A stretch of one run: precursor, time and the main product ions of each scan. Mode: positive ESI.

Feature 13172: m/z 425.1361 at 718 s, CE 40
[425.136, 100] / [232.929, 51] / [158.928, 30] / [90.977, 26] / [250.940, 26] / [288.922, 25] / [84.960, 23] / [300.957, 18] / [214.919, 12] / [186.924, 11]

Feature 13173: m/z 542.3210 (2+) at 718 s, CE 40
[542.321, 100] / [104.107, 93] / [483.249, 59] / [232.928, 39] / [146.982, 24] / [86.097, 21] / [216.948, 21] / [214.918, 21] / [474.834, 16] / [492.849, 12]

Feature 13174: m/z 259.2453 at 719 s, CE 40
[84.960, 100] / [212.946, 46] / [230.956, 38] / [245.229, 21] / [59.032, 13] / [91.058, 10] / [73.047, 9] / [93.037, 9] / [158.928, 8] / [105.073, 7]

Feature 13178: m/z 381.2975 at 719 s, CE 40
[381.300, 100] / [84.960, 63] / [232.929, 62] / [236.921, 62] / [158.928, 45] / [162.921, 37] / [250.939, 36] / [254.932, 30] / [186.923, 22] / [218.911, 20]

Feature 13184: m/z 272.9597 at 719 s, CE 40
[84.960, 100] / [232.928, 42] / [158.928, 29] / [258.939, 28] / [250.939, 23] / [204.934, 15] / [244.903, 14] / [88.953, 13] / [220.885, 11] / [51.941, 11]

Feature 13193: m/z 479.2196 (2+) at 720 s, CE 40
[456.217, 100] / [456.717, 45] / [232.928, 23] / [86.097, 19] / [300.977, 14] / [309.089, 13] / [236.921, 12] / [158.928, 11] / [319.195, 10] / [250.939, 10]

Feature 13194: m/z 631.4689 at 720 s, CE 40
[214.007, 100] / [300.963, 28] / [213.982, 21] / [60.025, 7]

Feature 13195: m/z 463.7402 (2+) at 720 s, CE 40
[214.862, 100] / [463.739, 54] / [502.327, 53] / [86.097, 50] / [443.165, 48] / [425.152, 44] / [310.915, 32] / [300.953, 31] / [232.929, 28] / [158.928, 21]

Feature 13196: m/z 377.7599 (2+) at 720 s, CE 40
[377.761, 100] / [232.928, 65] / [158.928, 41] / [233.932, 41] / [84.960, 35] / [300.960, 34] / [250.938, 32] / [214.918, 24] / [251.941, 18] / [381.898, 15]

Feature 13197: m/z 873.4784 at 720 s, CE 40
[300.964, 100] / [154.941, 76] / [136.931, 66] / [873.476, 65] / [172.952, 47] / [316.992, 32] / [319.194, 29] / [534.411, 22] / [298.987, 22] / [325.972, 21]

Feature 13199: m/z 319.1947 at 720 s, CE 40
[319.194, 100] / [206.929, 29] / [224.939, 27] / [215.084, 25] / [56.966, 24] / [160.923, 20] / [84.960, 20] / [132.929, 12] / [188.918, 12] / [178.934, 10]

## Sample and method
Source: Triticum aestivum
MS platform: Thermo Q Exactive HF-X Orbitrap
Sample: extract: 80% methanol; method: positive polarity, C18; material: grain; strain: Zhoumai 22; sample source: wheat grains; chromatography: Reversed phase; Thermo Hypersil GOLD C18 (100 x 2.1mm, 1.9um)
Dataset: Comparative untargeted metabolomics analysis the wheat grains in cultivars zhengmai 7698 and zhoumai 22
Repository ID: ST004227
